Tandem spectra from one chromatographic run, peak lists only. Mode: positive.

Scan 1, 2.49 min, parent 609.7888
215.1390=100
244.1650=39
217.1298=17
229.1177=16
277.0850=14
129.1022=13
183.1106=12
488.2863=12
216.1420=11
110.0719=10
196.0603=10
156.0758=9
181.0975=9
209.0923=8
167.0808=8
259.0736=7
391.2290=7
338.1356=6
195.0760=6
314.1697=6
217.0820=6
218.1317=6
185.0932=6
213.0854=6
230.1163=6
169.1347=5
245.1677=5
86.0960=5
227.1057=5
608.2615=5
235.1165=5
493.2082=5
241.0806=5
245.1159=5
201.1246=5
147.1115=5

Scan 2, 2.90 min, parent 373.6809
195.0771=100
244.1657=91
167.0817=72
217.1328=39
147.1126=37
264.1344=30
178.0499=27
130.0863=26
226.1541=18
120.0804=18
129.1023=16
84.0819=14
139.0861=12
148.0423=12
259.0739=12
84.0449=12
245.1274=11
196.0799=10
245.1688=9
176.0371=8
168.0836=7
181.0970=7
218.1377=6
328.1639=5
209.1294=5
155.0813=5
206.1050=5
150.0553=4
265.1369=4
136.0409=4
231.0800=4
179.0559=4
284.1235=4
86.0969=4
227.1383=4
139.0505=4

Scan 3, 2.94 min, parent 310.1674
244.1655=100
120.0811=54
147.1128=43
217.1332=43
130.0871=36
129.1026=33
104.0529=27
226.1547=22
300.1707=19
84.0822=16
245.1677=15
245.1268=14
181.0775=10
218.1374=9
209.1275=9
181.0957=8
227.1356=7
103.0533=6
203.1185=5
135.0911=5
148.1157=5
121.0831=5
153.1031=4
308.1046=4
101.1068=4
110.0712=4
246.1315=4
125.0708=4
148.0798=4
93.0690=4
247.0871=4
98.0602=3
262.0981=3
262.1364=3
263.1354=3
105.0644=3

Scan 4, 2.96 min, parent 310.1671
181.0755=100
244.1653=87
120.0811=80
147.1128=74
217.1330=58
130.0862=43
129.1016=39
104.0538=31
226.1533=25
84.0808=25
300.1708=23
182.0789=19
308.1035=19
245.1671=16
263.0945=15
110.0725=15
227.1383=14
245.1301=14
262.0964=14
154.0650=13
98.0597=11
219.0897=11
148.0776=11
249.0867=11
218.1393=10
247.0857=10
251.1230=10
125.0702=9
116.0728=9
264.1080=9
209.1262=9
121.0830=8
103.0552=8
290.0963=8
166.0847=7
181.1385=7

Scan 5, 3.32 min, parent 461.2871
263.1383=100
360.1918=41
215.1380=38
169.1338=34
223.1537=34
110.0715=31
217.1329=19
251.1506=18
197.1281=18
178.1351=17
201.1224=16
120.0806=15
264.1415=14
361.1898=11
129.1023=9
183.1499=9
126.0559=7
98.0590=7
116.0715=7
203.1194=7
252.1499=7
362.2012=6
185.1664=6
216.1407=6
198.1278=6
206.1274=6
245.1250=6
166.0874=5
229.1532=5
211.1447=5
171.1139=5
156.0796=5
187.1091=5
213.1205=5
229.1168=5
102.0543=4

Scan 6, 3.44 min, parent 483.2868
215.1394=100
183.1490=36
211.1447=31
308.1959=15
409.2433=12
391.2329=11
216.1413=10
294.1818=10
312.1909=9
230.1138=8
195.1121=8
155.0807=7
426.2672=7
86.0972=6
98.0595=6
169.1327=6
126.0551=6
167.1181=5
101.0714=5
365.2180=5
184.1538=5
212.1443=4
268.1652=4
440.2516=4
284.1229=4
171.1136=4
212.1035=4
296.6767=4
392.2340=3
329.2196=3
185.0925=3
316.1848=3
229.1544=3
126.0907=3
129.1010=3
217.1381=3

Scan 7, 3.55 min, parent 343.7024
214.1297=100
169.1085=93
186.1347=48
197.1039=46
112.0870=42
155.0821=41
127.0868=28
229.1544=27
217.1327=23
311.1813=22
157.1083=18
154.0982=18
140.0833=16
120.0804=14
113.0732=12
215.1332=10
170.1115=9
310.1970=8
152.0827=7
187.1373=7
274.1548=6
198.1069=6
294.1535=6
116.0696=5
110.0701=5
230.1586=5
283.1876=5
249.1339=5
98.0589=5
257.1255=5
207.1125=5
115.0854=5
295.1820=5
111.0911=5
151.0981=4
271.1548=4

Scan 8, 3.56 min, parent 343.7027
214.1304=100
169.1087=83
186.1349=55
112.0870=49
197.1028=47
155.0822=35
229.1543=33
127.0867=27
120.0806=22
217.1332=21
157.1082=20
311.1826=14
113.0710=14
154.0976=14
140.0820=10
170.1129=9
152.0822=8
215.1340=8
310.1976=8
274.1534=8
141.1118=7
294.1560=7
183.1503=6
277.1298=6
180.0777=6
139.0982=6
156.0840=6
115.0871=6
172.1086=5
198.1051=5
230.1572=5
110.0737=5
187.1359=5
283.1880=5
249.1343=4
257.1294=4

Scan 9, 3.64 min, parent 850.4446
257.1283=100
850.4435=99
621.3388=56
230.1138=53
229.1345=47
201.1380=41
411.2028=39
593.3413=37
349.2218=21
622.3417=19
360.1919=17
377.2169=16
258.1308=15
245.1252=15
440.2484=13
594.3421=13
383.2286=13
132.0808=12
183.1507=11
264.1349=10
217.1348=9
244.1286=9
627.3513=8
623.3438=8
508.2520=7
412.2025=7
326.2050=7
394.1604=7
211.1438=7
167.0803=6
524.2851=6
213.0878=6
833.4166=6
202.1397=6
606.3242=6
354.1836=6

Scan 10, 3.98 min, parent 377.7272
197.1281=100
169.1338=93
296.1956=57
263.1397=16
198.1313=13
297.1982=12
294.1784=10
184.1385=10
199.1429=9
170.1361=8
110.0698=8
120.0815=6
367.2685=6
126.0537=6
167.1171=6
217.1367=6
365.2590=6
360.1926=5
175.1178=5
209.1017=5
264.1382=4
127.0834=4
268.2040=4
195.1136=4
129.1015=4
245.1272=4
171.1471=4
138.0661=4
130.0721=4
290.1402=4
155.0830=4
222.1241=4
166.0886=3
321.1497=3
249.1672=3
139.0887=3

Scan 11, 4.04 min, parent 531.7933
215.1384=100
229.1551=47
183.1118=25
155.0801=21
211.1426=19
183.1485=18
169.1321=18
326.2089=17
245.1145=15
195.1116=15
440.2544=11
116.0704=11
185.0921=11
244.1254=11
110.0701=11
217.1332=10
426.2755=10
392.2185=10
136.0759=10
489.2701=10
102.0574=9
216.1420=9
245.1203=8
251.1449=8
308.1940=8
197.1300=8
126.0877=8
196.1142=8
167.1183=8
120.0809=7
147.0777=7
263.1405=7
284.1246=7
519.2876=7
288.1665=7
213.0917=7

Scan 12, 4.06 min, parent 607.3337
230.1134=100
337.2229=28
183.1493=24
185.1642=22
217.1326=21
136.0758=21
365.2170=20
155.0817=19
213.0865=18
213.1595=17
245.1272=13
231.1164=12
252.1346=11
399.2016=8
229.1554=7
233.1270=7
133.0605=6
594.3232=6
240.1697=6
211.1428=6
261.1223=6
120.0814=6
338.2276=5
366.2203=5
86.0971=4
116.0701=4
137.0788=4
218.1378=4
408.1888=4
342.1808=3
263.1382=3
127.0869=3
478.2984=3
376.2237=3
212.1014=3
156.0833=3

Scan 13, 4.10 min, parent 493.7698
136.0760=100
116.0708=83
155.0814=79
217.1333=78
183.1489=60
337.2224=51
245.1279=49
235.1442=47
399.2020=39
252.1333=26
365.2168=26
240.1709=22
263.1398=18
120.0797=17
137.0791=12
211.1438=11
184.1508=11
400.2003=10
366.2176=9
218.1370=9
302.1493=9
127.0870=8
246.1303=8
371.2067=8
338.2254=8
156.0836=7
480.2800=7
236.1464=7
229.1528=6
360.1887=6
254.1488=6
224.1393=6
233.1268=5
268.1648=5
285.1953=5
117.0734=5

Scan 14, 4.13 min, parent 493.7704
116.0705=100
136.0762=94
155.0818=68
183.1488=66
217.1338=58
245.1279=58
337.2230=56
235.1440=50
399.2010=35
252.1339=30
365.2173=26
263.1398=20
240.1701=19
229.1530=14
246.1327=13
218.1367=13
338.2265=12
127.0866=10
137.0788=9
400.2047=9
211.1435=9
156.0832=9
480.2802=9
120.0807=8
224.1392=8
254.1490=8
236.1459=7
360.1905=7
371.2075=7
261.1242=7
268.1640=7
233.1295=7
302.1504=6
184.1523=6
117.0737=6
342.1808=6

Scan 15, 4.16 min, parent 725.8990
245.1138=100
583.3224=22
296.1971=19
246.1151=18
624.3721=15
229.1544=15
584.3268=13
606.3562=13
197.1297=13
230.1143=13
342.1813=12
525.2966=12
455.2636=11
472.2891=10
217.1313=10
395.2640=9
169.1343=8
263.1366=7
211.1445=7
508.2774=6
607.3602=6
215.1393=6
409.2115=6
116.0719=6
326.2060=6
183.1492=6
244.1289=6
367.2666=5
212.1028=5
120.0812=5
148.0609=5
242.1511=5
227.1011=5
381.2153=5
507.2906=5
427.2721=5

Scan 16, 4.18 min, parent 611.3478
245.1143=100
197.1287=36
296.1966=28
169.1335=22
583.3227=16
342.1808=16
455.2650=14
395.2636=12
246.1174=11
120.0812=9
492.3167=8
427.2690=7
217.1331=7
584.3250=7
195.1136=7
472.2903=7
355.1606=6
297.1996=6
209.0922=5
358.2126=5
555.3270=5
181.0979=5
148.0613=5
456.2673=5
198.1319=5
393.2483=4
101.0719=4
343.1827=4
493.3180=4
167.1175=3
242.1488=3
295.1880=3
486.2699=3
227.1029=3
126.0549=3
367.2699=3

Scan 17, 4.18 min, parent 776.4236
245.1133=100
583.3221=29
229.1545=28
230.1132=26
342.1786=18
296.1962=17
197.1279=17
455.2656=16
326.2073=15
530.2943=13
725.4209=13
211.1455=12
331.1625=12
183.1506=12
584.3218=11
246.1155=11
217.1316=11
355.1566=9
169.1331=9
496.3149=9
155.0808=8
365.2173=8
356.1517=8
263.1385=8
337.2254=8
244.1288=8
360.1895=8
527.2847=8
707.4105=7
186.0761=7
147.0763=7
215.1383=7
395.2595=7
472.2883=7
209.0928=7
774.4175=6

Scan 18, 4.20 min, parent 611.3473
245.1143=100
197.1293=42
296.1967=29
169.1332=25
342.1806=22
583.3215=20
455.2653=16
246.1178=15
120.0807=13
395.2626=13
217.1340=11
427.2700=10
195.1131=9
492.3171=9
183.1493=7
295.1897=7
297.1994=7
472.2944=7
198.1320=7
209.0926=6
584.3246=6
555.3263=6
227.1018=6
355.1602=6
456.2672=6
242.1490=5
393.2467=5
181.0975=5
229.1548=5
199.1077=5
343.1835=5
148.0611=5
367.2693=4
358.2141=4
201.1230=4
126.0556=4

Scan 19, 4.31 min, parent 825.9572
344.1810=100
583.3221=55
227.1023=42
230.1135=40
725.4161=34
296.1959=29
199.1077=23
197.1281=23
707.4057=21
331.1605=20
345.1833=19
626.3489=19
455.2621=17
229.1178=16
342.1801=15
584.3248=15
726.4200=15
395.2620=15
608.3382=12
708.4043=11
456.2671=9
397.2444=9
496.3115=9
430.2282=9
472.2901=8
486.2706=8
298.1768=8
454.2284=8
169.1336=8
228.1053=8
247.1278=7
120.0809=7
245.1204=7
555.3270=7
217.1322=7
427.2688=6

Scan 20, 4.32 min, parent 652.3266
428.2140=100
331.1614=86
110.0716=78
215.1400=68
266.1250=68
120.0813=63
244.1281=60
229.1540=59
226.1179=57
363.1783=55
315.1515=54
296.1597=52
115.0886=48
259.1331=42
278.1473=41
628.2925=40
245.1153=39
195.1121=39
314.1378=36
420.2223=35
217.1325=35
235.1166=35
419.7170=35
326.2085=33
126.0559=33
542.2639=32
212.1389=32
166.0859=31
198.1234=30
629.2939=30
234.1078=30
429.2159=30
167.1194=29
211.1465=28
249.1002=28
263.1385=27

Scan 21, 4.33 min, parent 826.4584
344.1804=100
227.1024=53
583.3212=50
296.1969=50
230.1135=44
725.4169=39
199.1068=37
455.2645=28
197.1270=27
331.1592=24
707.4090=24
229.1532=22
229.1173=20
726.4132=20
244.1305=19
298.1765=18
395.2631=17
245.1160=17
217.1337=17
708.4085=16
345.1848=16
496.3078=16
584.3233=16
183.1488=14
397.2431=14
472.2914=13
169.1328=13
626.3494=12
342.1777=12
555.3309=10
430.2250=10
456.2632=10
486.2726=9
116.0713=9
213.0851=9
226.1163=9

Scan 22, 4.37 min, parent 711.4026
344.1797=100
199.1067=80
227.1024=55
298.1755=51
455.2657=45
229.1558=44
326.2054=39
230.1146=35
244.1280=35
496.3123=35
342.1779=33
229.1178=31
245.1134=29
243.1333=28
296.1913=26
197.1259=25
211.1448=25
345.1847=25
583.3252=24
284.1224=24
183.1518=24
217.1301=23
397.2422=23
326.1694=22
169.1300=22
110.0730=21
356.2213=20
337.2195=19
263.1394=19
195.1121=19
709.3400=18
226.1194=18
360.1909=18
584.3173=18
297.1859=17
213.0857=17

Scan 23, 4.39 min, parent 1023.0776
360.1911=100
361.1941=26
263.1378=25
653.3589=9
245.1121=7
453.2440=6
197.1282=6
654.3584=5
326.2085=5
195.1126=5
933.5360=5
264.1428=4
230.1139=4
362.1975=4
635.3483=4
229.1550=4
638.3497=4
340.1629=3
827.4202=3
459.2590=3
537.2970=3
934.5386=3
540.2806=3
226.1194=3
409.2470=3
583.3207=3
215.1396=3
522.2618=3
342.1766=3
538.3003=3
455.2602=3
637.3434=3
454.2464=3
828.4172=3
213.1241=2
211.1431=2

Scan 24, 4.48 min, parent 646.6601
120.0804=100
428.2136=96
229.1539=95
331.1577=90
266.1240=82
195.1144=70
278.1492=65
429.2144=62
183.1488=55
363.1749=54
296.1596=53
212.1407=52
217.1289=52
226.1177=51
419.7136=49
342.1802=45
315.1474=44
116.0693=42
367.2285=41
244.1287=40
155.0933=40
217.0833=40
607.8231=39
259.1368=38
235.1167=38
468.2426=38
314.1325=38
245.1196=37
628.2864=36
104.0532=35
395.2278=35
101.0705=35
500.2332=33
115.0855=32
252.1337=31
86.0972=31

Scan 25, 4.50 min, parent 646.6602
120.0805=100
428.2142=94
278.1479=86
266.1229=78
226.1186=73
229.1546=71
296.1611=68
363.1741=66
235.1188=56
331.1582=53
323.1701=53
419.7177=49
199.1074=46
429.2205=44
195.1124=40
558.2899=39
244.1300=35
211.1423=34
126.0535=34
245.1181=34
147.0768=33
116.0687=31
326.2058=31
198.1225=30
84.0827=30
169.1346=30
216.1010=30
314.1367=30
212.1383=30
183.1464=29
526.2794=29
395.2274=28
110.0713=27
226.1604=26
617.3314=26
209.0886=26

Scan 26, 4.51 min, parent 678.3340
325.1399=100
183.1491=60
211.1435=56
353.1350=51
326.2057=27
326.1432=25
229.1540=20
258.0607=17
354.1404=11
116.0697=11
450.1862=10
212.1458=9
184.1529=8
240.0523=7
327.2114=5
563.2697=5
110.0716=4
451.1927=4
230.1597=4
535.2747=4
327.1494=4
244.1296=3
678.3323=3
245.1204=3
564.2740=3
259.0656=2
307.1277=2
360.1852=2

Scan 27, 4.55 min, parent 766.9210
409.2076=100
344.1811=94
508.2748=82
583.3222=73
169.1335=61
227.1018=59
381.2121=58
310.1393=49
584.3234=34
455.2634=29
199.1070=28
410.2092=28
345.1830=27
480.2811=26
197.1286=25
607.3420=25
342.1814=25
229.1179=24
509.2788=23
292.1285=19
296.1954=18
120.0806=17
382.2128=17
472.2910=16
245.1244=15
682.3876=15
427.2687=15
268.1984=12
486.2700=12
456.2684=11
555.3275=11
229.1535=11
217.1345=11
358.2095=10
311.1412=10
343.1855=10

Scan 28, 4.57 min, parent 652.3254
173.1257=100
266.1227=90
120.0803=88
244.1304=87
428.2137=84
235.1176=83
363.1767=72
226.1201=71
229.1531=69
212.1391=65
331.1591=64
429.2154=62
245.1213=59
217.0798=55
340.1622=54
296.1570=52
230.1143=51
323.1676=50
227.1007=48
583.3167=47
342.1799=46
468.2468=45
628.2916=45
197.1314=45
217.1290=44
567.2949=44
419.7248=42
211.1422=42
455.2661=41
395.2220=41
195.1149=40
110.0706=38
315.1444=38
308.1983=37
215.1384=37
377.2124=36

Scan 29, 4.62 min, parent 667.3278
342.1641=100
245.1135=87
455.2108=76
213.0860=73
244.1280=68
229.1543=64
341.1805=60
120.0800=60
211.1433=45
622.0219=42
195.1112=37
278.1534=32
252.1344=30
215.1374=30
296.1612=30
493.7387=29
568.2953=27
540.3115=26
427.2134=24
217.1326=24
298.1763=24
388.1687=24
349.1609=23
130.0532=23
104.0531=22
388.6675=22
110.0711=21
395.2266=21
409.2112=21
493.2336=21
230.1140=20
279.1480=20
86.0966=19
246.1194=19
147.0754=19
455.2608=19

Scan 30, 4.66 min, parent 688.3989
250.1176=100
211.1440=68
183.1490=67
363.2001=64
326.2049=58
428.2113=36
222.1236=35
573.3378=33
120.0808=29
116.0712=27
688.3932=26
460.2535=23
229.1544=22
251.1184=21
344.1810=20
195.1134=17
335.2034=15
199.1092=15
331.1656=15
227.1001=14
342.1793=14
110.0714=14
245.1179=13
364.2018=12
574.3375=12
278.1512=11
545.3392=11
367.2270=11
166.0584=11
327.2128=11
583.3177=11
461.2554=11
205.1133=11
217.0799=10
682.3637=10
235.1210=10

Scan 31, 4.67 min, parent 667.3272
245.1133=100
342.1652=89
244.1284=78
120.0804=58
341.1822=55
296.1599=42
229.1560=31
227.1012=30
195.1142=30
622.0277=27
278.1482=26
183.1496=26
391.1771=25
493.2387=24
647.2574=24
257.1252=23
413.1617=23
450.2728=22
343.1691=22
197.1252=22
367.2321=22
215.1376=21
326.2079=21
377.2151=20
640.8113=20
235.1193=19
455.2126=19
665.3289=19
363.1798=18
388.1646=17
129.1010=17
285.1002=17
396.2278=17
526.2678=17
169.1318=16
298.1754=16

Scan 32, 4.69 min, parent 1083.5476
1083.5470=100
365.2166=14
337.2230=11
676.3663=11
183.1471=10
1055.5481=10
719.3386=10
229.1555=9
475.2162=8
609.3361=7
577.2972=7
344.1790=6
252.1347=6
1066.5385=6
720.3361=6
839.4261=6
583.3160=6
213.0838=5
1056.5599=5
326.2054=5
840.4299=5
227.1023=5
578.3002=5
1057.5615=5
677.3707=5
187.1075=5
326.1683=5
245.1229=4
581.3384=4
984.4732=4
399.1978=4
761.3982=4
215.1356=4
473.2702=4
528.2805=4
383.2245=4

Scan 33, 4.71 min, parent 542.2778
229.1565=100
136.0760=99
116.0710=95
155.0813=80
183.1494=73
217.1323=69
213.0870=66
312.1544=55
475.2168=52
284.1572=51
245.1279=50
266.1290=50
261.1251=49
187.1096=39
337.2226=38
365.2182=32
285.1953=32
120.0825=31
283.0968=31
252.1348=30
137.0762=29
211.1423=29
233.1330=29
129.1032=29
447.2227=27
127.0854=26
201.1341=25
138.1267=24
227.1179=24
476.2211=23
367.1564=23
399.2022=23
240.1712=22
185.0973=22
110.0701=21
218.0891=21

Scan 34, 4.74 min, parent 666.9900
245.1117=100
342.1649=69
341.1789=55
244.1298=48
229.1537=35
343.1686=33
296.1593=29
183.1480=27
622.0236=27
120.0804=26
278.1489=24
116.0709=22
246.1136=22
367.2317=21
493.7363=20
110.0716=18
541.7591=18
326.2064=18
252.1361=18
413.1550=17
395.2263=17
363.1695=16
217.1320=16
230.1125=15
298.1730=15
285.1029=15
526.2720=15
230.1603=15
235.1172=15
129.1015=15
351.2090=15
227.1017=14
377.2186=13
388.1673=13
121.0844=13
199.1074=13

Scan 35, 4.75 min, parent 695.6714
428.2112=100
381.1277=47
183.1530=45
212.1377=42
331.1590=42
116.0701=40
245.1183=40
342.1843=38
120.0806=38
217.1291=35
226.1180=34
323.1693=33
429.2145=31
229.1529=30
244.1285=29
216.0930=27
326.2074=26
493.2348=26
235.1168=26
388.1608=26
640.8127=25
129.1031=25
526.2643=25
278.1548=24
681.3381=23
110.0705=23
221.1003=22
121.0835=22
631.8140=21
234.1088=21
395.2251=21
455.2611=20
266.1264=19
332.6526=19
551.2618=19
326.1675=19

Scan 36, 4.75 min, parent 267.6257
167.0604=100
185.0699=38
140.0470=30
110.0708=25
83.0592=22
213.0650=16
209.1013=16
183.1117=11
197.0331=11
187.0730=11
129.1057=10
93.0459=9
210.1431=9
169.0798=9
93.0745=9
122.0776=9
100.0784=9
112.0472=9
131.0866=9
162.0885=9
167.1174=9
167.1580=9
142.9574=9
146.0541=9
133.1062=9
123.0856=9
147.1130=9
231.1203=9
169.1034=8
133.0832=8
135.1203=8
188.0694=8
130.0645=8
155.1246=8
195.1181=8
210.1098=8

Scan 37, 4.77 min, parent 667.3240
245.1135=100
342.1668=63
341.1772=43
622.0263=42
244.1286=42
229.1539=39
278.1509=36
120.0808=33
296.1591=31
129.1070=23
215.1410=23
631.8146=23
381.1323=23
246.1151=22
183.1492=21
285.1041=21
363.1801=21
461.2368=19
343.1651=18
110.0733=18
155.0843=18
388.6727=18
541.7592=18
349.1611=17
388.1730=16
211.1405=16
367.2249=16
116.0712=16
268.1656=15
413.1550=15
491.2379=15
493.2556=14
479.7391=14
263.1393=14
231.1171=13
472.2830=13

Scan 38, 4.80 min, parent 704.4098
252.1492=100
704.4103=81
393.2258=66
365.2322=47
589.3508=31
607.3532=25
561.3572=24
253.1535=23
366.2322=21
229.1537=20
183.1487=19
562.3510=19
169.1333=17
490.2762=16
226.1172=13
394.2260=12
608.3524=12
590.3527=12
120.0806=10
563.3462=10
213.0837=10
116.0715=10
286.1236=10
193.1365=9
462.2814=9
278.1480=9
122.0688=9
197.1292=9
110.0712=9
352.1244=9
211.1416=8
251.1001=8
86.1000=8
192.1380=8
213.1239=8
136.0732=8

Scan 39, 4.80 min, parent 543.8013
116.0718=100
229.1512=77
136.0770=72
213.0869=69
353.2272=50
183.1478=50
261.1321=50
312.1540=46
252.0773=43
278.0943=39
302.1389=38
358.1830=38
337.2231=38
155.0829=36
245.1288=34
475.2160=34
119.0446=31
228.1357=30
217.1332=29
301.0572=28
432.6864=28
129.1000=27
365.2101=27
215.1403=27
120.0827=26
290.0947=26
197.1235=25
525.2742=24
127.0928=24
296.1034=24
351.2187=24
355.1894=23
405.1751=23
193.1366=23
192.1394=22
240.1755=22

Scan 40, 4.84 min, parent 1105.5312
1105.5250=100
344.1816=17
1084.5575=7
455.2743=7
229.1554=7
245.1111=7
326.2040=6
394.1545=5
383.2254=5
578.8450=5
1103.5875=5
583.3260=5
701.7740=5
238.1128=5
215.1366=5
366.1895=5
1048.5414=5
331.1555=4
772.4059=4
84.0900=4
147.1227=4
1072.8824=4
85.0827=4
341.1759=4
555.3171=4
1085.5481=4
412.1711=4
567.2844=4
301.1125=4
587.3080=4
632.4470=4
664.8444=4
693.8767=4
186.1308=4
415.2123=4
530.1002=4

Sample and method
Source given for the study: environmental samples
Mass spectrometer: maXis
Preparation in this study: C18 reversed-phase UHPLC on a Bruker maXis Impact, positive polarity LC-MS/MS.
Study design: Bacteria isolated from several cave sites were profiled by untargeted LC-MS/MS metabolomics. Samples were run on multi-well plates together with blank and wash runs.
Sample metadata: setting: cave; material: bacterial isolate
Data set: Cave Bacteria Metabolic Profiling
